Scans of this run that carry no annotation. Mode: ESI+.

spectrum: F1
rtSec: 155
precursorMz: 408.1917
peaks:
  349.1832: 48.8
  350.1872: 9.2
  408.1918: 100.0

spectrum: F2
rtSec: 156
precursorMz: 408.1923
peaks:
  349.1833: 49.5
  350.1845: 6.8
  408.1927: 100.0

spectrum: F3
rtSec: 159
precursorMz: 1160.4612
peaks:
  217.0845: 11.2
  245.0768: 27.5
  276.1173: 10.8
  340.1475: 11.3
  342.0936: 14.2
  360.1042: 31.6
  363.1567: 10.7
  455.1819: 36.4
  462.2198: 12.9
  473.1854: 15.7
  566.2093: 10.6
  584.2186: 38.7
  681.2390: 27.3
  699.2457: 65.6
  700.2482: 33.4
  798.3127: 41.2
  799.3208: 25.4
  1160.4562: 100.0

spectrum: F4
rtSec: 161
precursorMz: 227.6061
peaks:
  139.0526: 38.8
  145.0164: 16.2
  148.0544: 9.9
  152.0607: 9.3
  161.0655: 63.5
  163.0289: 37.1
  174.0752: 5.4
  181.0368: 6.6
  183.0790: 62.8
  184.0788: 5.9
  185.0700: 5.8
  189.0419: 29.9
  196.0827: 10.3
  205.0910: 100.0
  206.0914: 8.9
  207.0539: 39.2
  209.0631: 4.8
  215.0576: 7.1

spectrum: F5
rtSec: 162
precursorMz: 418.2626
peaks:
  87.0429: 4.2
  89.0593: 96.8
  90.0623: 21.0
  131.0701: 4.9
  133.0858: 100.0
  134.0890: 38.5
  135.0890: 5.8
  177.1120: 41.1
  178.1151: 26.0
  179.1176: 4.7
  221.1375: 10.8
  222.1436: 6.6
  284.1797: 3.6
  328.2064: 6.5
  372.2302: 9.1
  415.2518: 11.4
  416.2567: 94.2
  418.2605: 4.4

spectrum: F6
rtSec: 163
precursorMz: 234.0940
peaks:
  85.0638: 6.7
  116.9614: 3.6
  126.0432: 11.4
  137.0168: 4.9
  139.0512: 24.8
  145.0193: 13.0
  147.0392: 7.4
  148.0548: 8.9
  148.1963: 7.4
  152.0601: 8.1
  155.0433: 4.9
  161.0658: 13.0
  163.0294: 6.3
  183.0804: 17.9
  203.0617: 4.3
  212.0844: 8.3
  225.0609: 11.6
  234.0937: 100.0

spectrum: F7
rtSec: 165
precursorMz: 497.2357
peaks:
  89.0573: 1.5
  349.1826: 1.3
  451.2162: 1.1
  494.2507: 1.3
  495.2400: 52.9
  497.2351: 100.0

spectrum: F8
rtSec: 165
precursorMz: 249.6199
peaks:
  89.0585: 4.8
  138.0401: 5.8
  139.0522: 17.1
  145.0184: 25.7
  152.0597: 7.0
  161.0668: 31.9
  163.0276: 40.9
  174.0757: 7.3
  177.0463: 9.7
  181.0377: 12.2
  183.0772: 40.2
  189.0431: 29.1
  205.0918: 39.0
  207.0555: 64.6
  215.0566: 6.4
  225.0674: 5.6
  227.1032: 100.0
  233.0686: 35.2

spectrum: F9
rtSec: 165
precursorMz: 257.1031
peaks:
  132.9576: 4.9
  138.0328: 6.9
  139.0573: 6.4
  146.0400: 7.1
  147.0379: 40.2
  160.0438: 9.8
  179.0007: 9.5
  182.0582: 15.3
  204.0735: 30.1
  205.0179: 5.4
  212.0836: 5.9
  219.0256: 5.3
  222.0318: 6.6
  235.0896: 8.1
  248.0361: 6.6
  248.0959: 5.2
  249.0395: 6.3
  257.1046: 100.0

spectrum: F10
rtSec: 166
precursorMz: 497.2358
peaks:
  319.1373: 1.5
  451.2201: 1.5
  495.2404: 66.6
  497.2364: 100.0

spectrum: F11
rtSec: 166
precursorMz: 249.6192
peaks:
  126.0432: 5.3
  139.0531: 22.9
  145.0175: 23.3
  148.0586: 9.7
  152.0590: 8.4
  161.0650: 31.9
  163.0295: 30.3
  181.0370: 7.0
  183.0785: 30.5
  189.0439: 35.9
  196.0857: 6.4
  205.0915: 39.9
  207.0527: 51.0
  215.0606: 11.9
  218.0998: 9.6
  225.0651: 6.3
  227.1054: 100.0
  233.0705: 40.2

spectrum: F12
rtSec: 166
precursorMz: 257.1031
peaks:
  89.0586: 6.2
  116.9614: 10.8
  138.0322: 7.3
  139.0335: 6.8
  147.0386: 37.4
  151.9752: 5.4
  160.0455: 29.0
  179.0014: 9.9
  182.0590: 32.0
  183.0602: 9.9
  204.0711: 14.5
  205.0154: 8.8
  226.0860: 6.0
  231.0346: 8.7
  233.0506: 4.8
  235.0908: 17.1
  249.0396: 11.9
  257.1029: 100.0

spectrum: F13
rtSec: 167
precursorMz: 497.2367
peaks:
  437.2363: 8.2
  438.2422: 2.5
  495.2414: 100.0
  497.2367: 30.7

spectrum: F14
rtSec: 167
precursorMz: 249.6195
peaks:
  89.0567: 4.0
  100.9902: 5.3
  139.0514: 11.6
  145.0175: 20.8
  161.0653: 29.4
  163.0280: 20.6
  174.0732: 11.7
  181.0382: 10.1
  183.0781: 15.8
  187.0299: 4.2
  189.0443: 26.2
  196.0862: 11.1
  205.0930: 43.3
  207.0547: 47.2
  225.0655: 9.1
  227.0718: 5.8
  227.1051: 100.0
  233.0696: 34.1

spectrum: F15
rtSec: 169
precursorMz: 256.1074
peaks:
  100.0296: 11.1
  114.9952: 9.0
  139.0536: 12.1
  146.0413: 18.6
  147.0381: 12.7
  152.0598: 9.8
  168.0526: 14.5
  171.0337: 8.8
  174.0763: 19.6
  181.0657: 17.3
  182.0635: 9.3
  183.0782: 34.6
  184.0901: 11.9
  189.0435: 12.4
  205.0888: 15.5
  207.0491: 23.3
  228.2389: 9.0
  256.1049: 100.0

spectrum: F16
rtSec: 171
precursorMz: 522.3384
peaks:
  87.0437: 2.7
  89.0594: 41.2
  133.0858: 46.5
  134.0891: 2.6
  177.1121: 24.1
  221.1382: 7.7
  265.1647: 4.6
  271.1302: 9.1
  309.1911: 3.4
  415.2544: 2.4
  459.2788: 2.8
  503.3064: 100.0
  504.3094: 22.9
  505.3122: 5.7
  520.3326: 87.9
  522.3375: 5.4

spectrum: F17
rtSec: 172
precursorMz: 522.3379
peaks:
  87.0437: 3.1
  89.0594: 42.6
  90.0627: 2.4
  133.0857: 43.7
  134.0889: 2.8
  177.1124: 22.5
  221.1387: 7.4
  265.1646: 4.9
  271.1304: 9.0
  309.1918: 3.1
  353.2172: 2.1
  415.2538: 2.4
  459.2802: 3.5
  503.3063: 100.0
  504.3092: 21.4
  505.3117: 4.7
  520.3330: 90.3
  522.3398: 4.7

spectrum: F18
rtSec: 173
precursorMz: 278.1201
peaks:
  89.0593: 21.8
  120.0779: 17.8
  138.0322: 22.9
  146.0397: 13.2
  147.0373: 42.0
  149.0221: 11.9
  159.0491: 15.2
  160.0450: 20.2
  161.0648: 13.2
  168.0545: 22.9
  179.0024: 30.1
  181.0643: 24.8
  182.0608: 40.4
  183.0753: 12.3
  204.0676: 16.5
  207.0539: 16.5
  225.0928: 21.8
  278.1201: 100.0

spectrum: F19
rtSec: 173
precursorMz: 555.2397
peaks:
  162.0893: 3.3
  207.0529: 4.1
  219.0286: 3.8
  222.0173: 3.2
  251.0854: 3.9
  271.1375: 2.6
  396.1970: 2.9
  414.1057: 2.7
  414.8146: 2.7
  425.1375: 2.7
  451.2103: 2.9
  494.1280: 3.2
  495.2407: 7.9
  496.2465: 4.5
  547.2343: 2.7
  553.1507: 3.2
  553.2468: 100.0
  555.2385: 94.1

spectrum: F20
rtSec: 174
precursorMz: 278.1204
peaks:
  120.0811: 8.6
  139.0481: 9.8
  146.0396: 7.0
  147.0369: 9.3
  147.0555: 6.1
  149.0263: 8.2
  159.0324: 8.2
  168.0512: 10.9
  181.0623: 15.1
  183.0772: 12.4
  196.0832: 14.5
  204.0734: 10.4
  205.0892: 11.0
  207.0552: 7.9
  218.0971: 7.0
  235.0852: 5.8
  249.1144: 6.4
  278.1198: 100.0

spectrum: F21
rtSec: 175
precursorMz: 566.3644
peaks:
  87.0438: 2.6
  89.0594: 23.5
  133.0857: 25.9
  177.1120: 14.2
  221.1384: 3.6
  265.1638: 2.5
  309.1914: 2.5
  547.3322: 66.6
  548.3352: 16.8
  549.3390: 4.0
  564.3588: 100.0
  566.3651: 5.8

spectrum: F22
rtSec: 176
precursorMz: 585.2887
peaks:
  155.0697: 0.8
  157.0344: 0.8
  197.0825: 0.9
  229.1517: 1.6
  249.1155: 0.8
  448.9040: 0.8
  476.5411: 0.7
  481.2576: 0.7
  539.2639: 1.2
  582.3146: 0.9
  583.2950: 33.3
  583.3907: 0.9
  585.2894: 100.0

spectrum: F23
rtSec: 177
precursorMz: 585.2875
peaks:
  495.2409: 1.3
  583.2932: 58.5
  585.2870: 100.0

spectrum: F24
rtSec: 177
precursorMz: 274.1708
peaks:
  80.0536: 10.6
  89.0593: 100.0
  102.0672: 34.3
  109.0417: 3.2
  111.0721: 11.8
  124.0818: 32.7
  131.0698: 4.6
  133.0851: 92.5
  134.0891: 8.0
  142.0964: 3.5
  146.0938: 4.8
  155.1020: 15.9
  177.1113: 31.7
  178.1110: 2.8
  199.1204: 3.4
  239.1113: 3.4
  255.2280: 3.1
  265.1687: 3.8

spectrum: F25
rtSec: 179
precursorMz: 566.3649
peaks:
  87.0438: 3.0
  89.0595: 30.2
  133.0858: 31.5
  134.0893: 2.2
  177.1119: 14.2
  221.1383: 4.8
  265.1639: 3.0
  547.3325: 65.9
  548.3349: 16.2
  549.3389: 3.6
  564.3591: 100.0
  566.3653: 5.3

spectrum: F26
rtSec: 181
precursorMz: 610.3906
peaks:
  87.0437: 2.7
  89.0595: 26.0
  133.0857: 28.4
  134.0890: 2.0
  177.1121: 11.1
  221.1383: 3.4
  265.1638: 2.3
  591.3588: 48.1
  592.3622: 13.3
  593.3636: 2.8
  608.3854: 100.0
  610.3899: 6.7

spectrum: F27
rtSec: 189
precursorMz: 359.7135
peaks:
  89.0591: 100.0
  133.0858: 60.3
  144.0777: 60.9
  166.0898: 60.2
  177.1124: 40.3
  188.1039: 41.0
  207.0537: 12.6
  210.1167: 35.0
  221.1406: 13.2
  232.1288: 10.1
  233.0681: 9.9
  251.0774: 11.8
  277.0946: 12.1
  321.1216: 8.6
  337.1696: 14.2
  337.6728: 8.8
  351.2022: 45.5
  351.7017: 11.6

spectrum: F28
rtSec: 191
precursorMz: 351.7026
peaks:
  87.0436: 3.9
  89.0596: 100.0
  90.0613: 6.3
  122.0630: 5.2
  133.0858: 64.9
  134.0880: 8.1
  144.0774: 52.3
  166.0901: 57.4
  173.0765: 2.9
  175.0950: 6.6
  177.1115: 31.8
  178.1135: 3.2
  188.1036: 39.6
  210.1159: 16.3
  221.1386: 8.9
  232.1275: 5.9
  265.1654: 3.6
  283.1724: 3.7

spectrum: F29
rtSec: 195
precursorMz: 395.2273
peaks:
  87.0437: 4.2
  89.0595: 100.0
  90.0609: 4.8
  107.0695: 3.6
  131.0705: 4.4
  133.0856: 81.0
  134.0880: 5.4
  144.0771: 25.0
  155.0998: 5.4
  166.0900: 27.4
  177.1124: 37.6
  188.1040: 20.2
  199.1264: 11.6
  210.1168: 9.6
  221.1393: 14.3
  232.1315: 8.7
  309.1924: 4.2
  384.2354: 4.3

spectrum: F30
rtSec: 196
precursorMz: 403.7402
peaks:
  89.0593: 100.0
  102.0671: 9.2
  133.0858: 89.4
  144.0775: 38.9
  166.0896: 38.0
  177.1118: 50.0
  188.1048: 33.2
  189.0440: 9.1
  210.1174: 21.9
  221.1390: 11.8
  232.1300: 17.5
  233.0726: 9.6
  254.1423: 19.1
  276.1563: 9.7
  384.2404: 19.9
  384.7399: 9.5
  395.2286: 40.0
  395.7310: 22.6

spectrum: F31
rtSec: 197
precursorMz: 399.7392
peaks:
  80.0538: 8.7
  87.0451: 7.5
  89.0591: 88.8
  102.0678: 8.5
  103.0400: 16.0
  124.0801: 19.9
  131.0719: 10.8
  133.0855: 100.0
  177.1114: 57.5
  184.1022: 8.2
  199.1240: 17.6
  210.1149: 9.2
  221.1377: 25.8
  243.1499: 10.8
  265.1649: 18.6
  384.2375: 37.8
  384.7362: 11.2
  391.2325: 10.1

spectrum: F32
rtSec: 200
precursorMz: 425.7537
peaks:
  89.0592: 85.4
  90.0625: 6.3
  133.0853: 100.0
  144.0769: 43.3
  155.0975: 6.6
  166.0903: 48.5
  177.1129: 47.8
  188.1041: 43.3
  199.1244: 7.6
  210.1164: 30.3
  221.1383: 22.1
  232.1304: 30.6
  254.1438: 23.8
  406.2511: 15.0
  406.7546: 11.4
  414.7633: 7.5
  417.2412: 49.3
  417.7425: 35.4

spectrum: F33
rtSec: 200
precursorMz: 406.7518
peaks:
  80.0542: 9.5
  87.0425: 11.0
  89.0595: 100.0
  90.0622: 6.2
  102.0673: 20.0
  124.0806: 17.0
  131.0693: 3.9
  133.0856: 91.2
  134.0907: 6.8
  146.0931: 7.5
  155.0999: 31.2
  164.1035: 3.1
  168.1076: 5.3
  175.0937: 3.6
  177.1122: 51.1
  199.1238: 13.9
  221.1391: 17.4
  243.1508: 5.7

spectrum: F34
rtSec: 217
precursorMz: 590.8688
peaks:
  89.0595: 78.3
  133.0855: 100.0
  134.0877: 8.0
  166.0898: 19.5
  177.1117: 47.1
  188.1063: 18.6
  199.1245: 15.9
  210.1198: 7.7
  221.1392: 28.0
  232.1299: 11.7
  243.1524: 11.9
  252.1665: 6.7
  254.1412: 11.3
  265.1645: 12.2
  276.1557: 8.1
  283.1763: 10.3
  397.2477: 9.7
  589.3107: 57.7

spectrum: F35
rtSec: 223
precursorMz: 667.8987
peaks:
  87.0423: 9.5
  89.0593: 68.9
  131.0749: 9.8
  133.0852: 57.6
  144.0740: 7.8
  166.0913: 8.0
  177.1126: 23.4
  221.1393: 9.1
  254.1417: 11.4
  265.1670: 9.4
  656.9046: 26.1
  657.4027: 26.2
  657.9052: 11.3
  659.3916: 39.0
  659.8911: 9.6
  665.4237: 66.2
  665.9150: 11.3
  667.9001: 100.0

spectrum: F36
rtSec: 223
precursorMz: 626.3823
peaks:
  89.0598: 15.1
  124.0818: 3.8
  133.0852: 20.4
  155.1001: 3.4
  177.1090: 15.3
  221.1379: 3.4
  243.1550: 3.8
  245.9367: 3.8
  265.1641: 3.5
  287.9480: 4.1
  289.9445: 3.2
  540.0076: 3.7
  541.0069: 6.6
  559.0233: 3.6
  622.0286: 8.3
  623.0306: 100.0
  623.8850: 3.2
  624.0361: 29.4

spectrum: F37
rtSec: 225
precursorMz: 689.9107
peaks:
  81.0328: 9.9
  89.0601: 41.2
  102.0672: 9.6
  133.0874: 56.6
  144.0754: 10.1
  155.0995: 8.5
  177.1121: 24.9
  210.1184: 8.8
  221.1401: 11.1
  309.1902: 7.6
  678.9208: 42.6
  679.4171: 21.0
  681.3928: 22.5
  681.8960: 20.4
  682.3969: 10.5
  687.4351: 65.9
  687.9446: 29.7
  689.9137: 100.0

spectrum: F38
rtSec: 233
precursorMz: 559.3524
peaks:
  89.0597: 10.7
  133.0856: 9.0
  177.1131: 5.0
  197.1175: 6.5
  215.1281: 100.0
  216.1298: 13.6
  217.1337: 2.5
  241.1427: 3.2
  259.1554: 12.3
  303.1807: 6.8
  347.2066: 5.5
  523.3103: 22.3
  524.3158: 5.5
  541.3171: 22.6
  542.3246: 7.7
  557.3040: 4.0
  557.6476: 2.5
  559.3576: 11.6

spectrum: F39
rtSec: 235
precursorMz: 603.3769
peaks:
  89.0600: 4.0
  125.0964: 4.9
  133.0880: 10.3
  177.1070: 2.7
  197.1191: 5.5
  215.1287: 100.0
  216.1306: 13.0
  241.1414: 7.4
  259.1535: 15.8
  303.1811: 9.5
  304.1900: 3.5
  347.2057: 5.3
  391.2319: 2.7
  567.3343: 17.0
  568.3391: 3.7
  585.3486: 22.4
  586.3532: 9.8
  603.3785: 21.6

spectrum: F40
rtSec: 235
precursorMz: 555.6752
peaks:
  80.0537: 12.9
  89.0591: 70.9
  102.0669: 11.7
  124.0818: 26.5
  133.0857: 100.0
  134.0902: 12.7
  144.0766: 15.2
  146.0928: 15.2
  155.0997: 20.0
  166.0891: 11.9
  177.1125: 47.6
  188.1064: 20.6
  199.1247: 19.5
  210.1198: 16.1
  215.1278: 91.7
  221.1367: 25.5
  265.1662: 16.5
  523.3085: 13.8

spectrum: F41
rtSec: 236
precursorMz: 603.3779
peaks:
  89.0590: 10.0
  125.0944: 3.2
  133.0872: 9.3
  177.1106: 2.8
  197.1172: 5.4
  215.1281: 100.0
  216.1301: 12.0
  241.1449: 2.6
  259.1532: 13.0
  303.1806: 11.4
  304.1841: 2.8
  347.2073: 6.2
  391.2311: 3.8
  567.3386: 17.3
  568.3420: 6.0
  585.3455: 20.3
  586.3491: 5.4
  603.3762: 18.3

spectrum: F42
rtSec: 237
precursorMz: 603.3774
peaks:
  83.0482: 3.3
  89.0596: 14.3
  133.0851: 8.7
  177.1140: 6.1
  197.1166: 5.8
  215.1283: 100.0
  216.1315: 13.2
  259.1550: 19.3
  260.1575: 2.9
  303.1816: 16.0
  347.2007: 4.1
  567.3453: 11.7
  568.3416: 6.2
  585.3488: 21.3
  586.3584: 7.6
  601.3303: 5.4
  601.6761: 5.6
  603.3738: 22.9

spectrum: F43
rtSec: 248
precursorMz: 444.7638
peaks:
  89.0577: 25.7
  95.0474: 18.7
  97.0993: 19.3
  117.0909: 82.3
  121.0763: 46.3
  133.0882: 49.3
  157.1031: 18.3
  175.1301: 32.7
  188.1003: 19.0
  193.0519: 23.3
  199.1304: 18.0
  215.1272: 80.3
  385.0847: 17.3
  425.3142: 42.7
  427.2425: 44.0
  427.7443: 27.0
  428.3174: 100.0
  429.3222: 42.7

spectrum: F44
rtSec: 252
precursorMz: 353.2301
peaks:
  109.1025: 6.0
  120.0803: 5.8
  139.0745: 6.0
  152.0348: 4.1
  163.1112: 5.8
  183.1097: 6.6
  189.0351: 4.5
  212.1974: 6.8
  213.1582: 4.3
  215.1472: 4.8
  217.1060: 5.4
  293.1305: 12.2
  299.1992: 5.0
  328.2064: 5.0
  333.9536: 3.9
  346.1412: 7.2
  351.1605: 7.6
  353.2303: 100.0

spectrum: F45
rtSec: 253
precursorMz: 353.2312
peaks:
  131.0835: 5.4
  137.0964: 3.7
  170.9949: 3.6
  177.1338: 4.4
  189.1664: 4.2
  199.1202: 4.1
  209.1060: 3.0
  223.2131: 3.5
  227.1795: 3.5
  229.2053: 3.1
  233.1076: 4.7
  242.0514: 3.7
  262.1566: 5.2
  267.1164: 5.9
  274.9287: 4.1
  293.0959: 3.7
  334.2766: 4.7
  353.2284: 100.0

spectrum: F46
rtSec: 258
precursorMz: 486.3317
peaks:
  76.0775: 9.9
  80.0540: 11.7
  89.0623: 14.7
  133.0843: 17.1
  143.1075: 100.0
  144.1013: 11.7
  168.1138: 12.6
  177.1114: 29.4
  274.9646: 11.1
  296.1623: 10.8
  359.6704: 12.6
  399.1172: 11.7
  469.2973: 38.4
  469.6815: 14.4
  470.2909: 9.9
  471.3056: 14.1
  484.1980: 10.8
  486.3271: 33.3

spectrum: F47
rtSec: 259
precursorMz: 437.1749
peaks:
  109.1000: 25.4
  117.0673: 39.2
  119.0857: 50.8
  121.1020: 36.9
  124.0777: 21.5
  133.0852: 21.5
  133.1060: 22.3
  135.1212: 22.3
  144.0768: 30.8
  158.1077: 28.5
  176.1138: 47.7
  199.1349: 42.3
  237.1461: 22.3
  307.1410: 23.1
  349.1777: 23.8
  377.1604: 100.0
  417.2426: 25.4
  421.3257: 25.4

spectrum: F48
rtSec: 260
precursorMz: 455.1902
peaks:
  80.0536: 9.8
  81.0699: 7.4
  111.0637: 9.8
  124.0783: 7.6
  128.0831: 8.6
  133.0843: 8.1
  133.1002: 7.6
  147.1194: 8.1
  148.1224: 7.4
  176.0774: 7.6
  196.0919: 7.4
  206.0331: 8.1
  215.1053: 13.2
  333.1205: 7.8
  395.1598: 12.5
  452.3130: 11.5
  453.1667: 10.5
  455.1877: 100.0

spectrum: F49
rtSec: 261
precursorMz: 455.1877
peaks:
  89.0565: 12.1
  115.0522: 8.1
  129.0630: 9.3
  133.1029: 7.4
  134.1075: 10.4
  172.1428: 7.4
  194.1182: 8.6
  215.1022: 7.6
  275.1272: 9.5
  335.1465: 8.3
  348.0589: 7.8
  351.1797: 7.8
  363.1990: 8.3
  394.7917: 9.3
  395.1596: 10.9
  453.1761: 22.8
  453.2489: 20.4
  455.1851: 100.0

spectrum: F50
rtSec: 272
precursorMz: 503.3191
peaks:
  87.0434: 14.6
  89.0601: 16.7
  121.1002: 9.6
  141.0950: 9.6
  149.0967: 10.7
  175.1512: 10.4
  201.1313: 9.6
  233.0687: 10.2
  236.8935: 11.6
  247.1650: 20.9
  251.0908: 9.9
  257.1688: 10.2
  421.2438: 9.6
  440.3109: 11.3
  442.3055: 12.8
  443.2541: 10.2
  494.8069: 11.3
  503.3150: 100.0

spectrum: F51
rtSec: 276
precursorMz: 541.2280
peaks:
  95.0844: 11.5
  99.1191: 9.4
  133.0889: 17.0
  168.1089: 14.4
  185.1317: 9.1
  202.1207: 8.9
  231.0841: 9.1
  289.0800: 11.5
  302.1461: 11.5
  349.1834: 18.0
  408.7602: 14.1
  458.2686: 8.9
  467.7735: 9.7
  479.2238: 11.5
  481.1985: 24.0
  486.3002: 12.0
  539.1936: 8.6
  541.2220: 100.0

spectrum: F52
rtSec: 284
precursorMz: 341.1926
peaks:
  86.0947: 3.3
  102.0991: 2.6
  133.0904: 3.5
  143.1057: 3.3
  180.9790: 2.5
  189.1292: 3.5
  198.1047: 7.9
  198.9887: 3.1
  209.0981: 3.8
  216.2451: 3.0
  238.9794: 3.0
  240.2299: 100.0
  268.0631: 3.4
  289.1930: 4.2
  312.1813: 3.4
  339.1950: 4.6
  339.2469: 4.4
  341.1967: 26.3

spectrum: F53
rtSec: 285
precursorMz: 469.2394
peaks:
  86.0970: 17.6
  119.0914: 12.0
  133.0865: 15.1
  165.8371: 16.0
  199.1284: 9.7
  231.9091: 9.7
  272.0938: 11.6
  273.1505: 9.7
  279.1660: 9.4
  327.1982: 10.4
  372.7226: 9.4
  407.1988: 11.3
  409.2144: 24.2
  409.2563: 15.7
  425.3077: 9.4
  467.2104: 18.6
  467.2622: 13.5
  469.2440: 100.0

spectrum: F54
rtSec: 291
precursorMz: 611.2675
peaks:
  89.0589: 16.1
  115.0860: 12.8
  133.0854: 32.2
  155.0644: 16.8
  188.0783: 12.4
  300.1858: 12.4
  334.3796: 17.4
  371.2257: 13.1
  466.2591: 12.8
  491.2221: 21.8
  493.2389: 13.1
  522.8109: 13.4
  534.3312: 12.1
  551.2544: 32.9
  583.3162: 14.4
  608.3394: 13.8
  609.2357: 19.5
  611.2647: 100.0

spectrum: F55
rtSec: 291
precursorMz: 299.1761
peaks:
  89.0600: 59.3
  95.0542: 59.3
  107.0896: 49.2
  119.0874: 100.0
  121.1011: 86.5
  123.0804: 56.0
  133.1004: 50.9
  135.0782: 44.1
  149.1019: 74.6
  179.1412: 89.9
  181.1112: 62.7
  238.0183: 56.0
  239.1965: 67.8
  240.1747: 54.2
  283.1683: 54.2
  283.2701: 57.7
  297.1776: 45.8
  297.2405: 57.7

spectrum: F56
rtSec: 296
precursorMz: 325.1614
peaks:
  77.0044: 4.4
  79.0498: 5.3
  98.9857: 10.7
  99.0811: 4.4
  110.0713: 6.6
  123.1207: 9.6
  124.1142: 5.5
  141.0706: 5.7
  151.0688: 4.4
  174.9933: 6.6
  183.1659: 4.6
  205.1431: 5.9
  205.1662: 4.4
  263.1623: 8.8
  265.1364: 9.6
  300.8857: 5.1
  323.1859: 27.9
  325.1644: 100.0

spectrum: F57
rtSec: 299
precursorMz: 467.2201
peaks:
  89.0619: 5.6
  120.0914: 5.2
  147.1144: 7.2
  148.1205: 11.7
  171.1370: 100.0
  187.1467: 7.0
  227.1428: 4.7
  285.2446: 3.9
  288.1704: 4.2
  342.0842: 4.4
  368.2985: 4.0
  387.2103: 7.0
  407.2067: 7.7
  409.1832: 9.3
  414.1653: 5.4
  453.3005: 11.6
  465.2759: 4.8
  467.2250: 68.7

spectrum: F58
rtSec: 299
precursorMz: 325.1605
peaks:
  83.0080: 3.6
  97.0639: 5.2
  123.1181: 4.7
  124.1201: 4.3
  133.0997: 4.8
  221.1114: 5.0
  221.1691: 5.0
  233.1494: 5.5
  243.1650: 4.8
  245.1155: 5.5
  257.1523: 3.3
  263.1615: 10.4
  265.1360: 15.4
  265.1654: 5.2
  265.1888: 3.5
  313.9987: 6.6
  323.1814: 51.6
  325.1641: 100.0

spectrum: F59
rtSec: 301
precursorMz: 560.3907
peaks:
  89.0599: 3.8
  133.0854: 7.7
  171.1379: 100.0
  172.1392: 5.6
  177.1119: 2.3
  541.3586: 19.7
  542.3635: 6.6
  558.3864: 35.4

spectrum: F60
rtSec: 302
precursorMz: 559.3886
peaks:
  89.0594: 5.5
  133.0862: 5.0
  171.1379: 100.0
  172.1416: 9.5
  177.1119: 3.4
  541.3603: 21.8
  542.3624: 8.4
  559.3906: 11.8

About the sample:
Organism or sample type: Homo sapiens
Instrument: maXis impact HD
Preparation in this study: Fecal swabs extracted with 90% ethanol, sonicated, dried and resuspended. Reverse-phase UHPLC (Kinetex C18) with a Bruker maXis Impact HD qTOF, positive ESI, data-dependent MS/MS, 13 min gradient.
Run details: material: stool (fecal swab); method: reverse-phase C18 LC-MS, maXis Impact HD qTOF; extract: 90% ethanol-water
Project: American Gut Phase 1 - Metabolomics
Tags: human, stool, fecal, metabolome
Repository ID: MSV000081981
